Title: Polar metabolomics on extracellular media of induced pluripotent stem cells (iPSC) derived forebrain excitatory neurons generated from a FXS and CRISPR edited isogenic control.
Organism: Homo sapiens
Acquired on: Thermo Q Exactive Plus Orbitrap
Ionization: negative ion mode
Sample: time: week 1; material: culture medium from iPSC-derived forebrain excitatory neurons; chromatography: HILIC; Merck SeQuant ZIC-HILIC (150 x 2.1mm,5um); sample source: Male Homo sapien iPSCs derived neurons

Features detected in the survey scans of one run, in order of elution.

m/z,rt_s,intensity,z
79.956,403,6.6e4,-
156.066,403,6.3e4,-
133.991,403,5.9e4,-
244.119,403,5.5e4,-
157.086,403,4.6e4,-
235.134,403,3.9e4,-
325.144,403,3.7e4,-
288.109,403,3.0e4,-
269.099,403,4.6e4,-
172.046,405,1.2e5,-
180.033,405,1.1e5,-
132.029,405,9.6e4,-
140.985,405,7.7e4,-
154.048,405,6.6e4,-
265.148,405,5.4e4,-
362.086,405,5.3e4,1
126.019,405,5.1e4,-
124.970,405,4.5e4,-
285.039,405,3.3e4,-
96.976,406,1.2e5,-
142.086,406,9.3e4,-
139.006,406,9.1e4,-
165.091,406,8.9e4,-
236.105,406,6.3e4,-
170.081,406,6.2e4,-
344.042,406,5.9e4,-
192.066,406,5.8e4,-
256.095,406,3.0e4,-
297.244,406,3.0e4,-
146.965,407,2.5e5,-
168.033,407,2.1e5,-
158.046,407,1.8e5,-
230.104,407,1.8e5,-
161.082,407,1.8e5,-
134.071,407,1.6e5,-
117.019,407,1.6e5,-
159.030,407,1.2e5,-
199.073,407,1.0e5,-
180.077,407,1.0e5,-
193.072,407,1.0e5,-
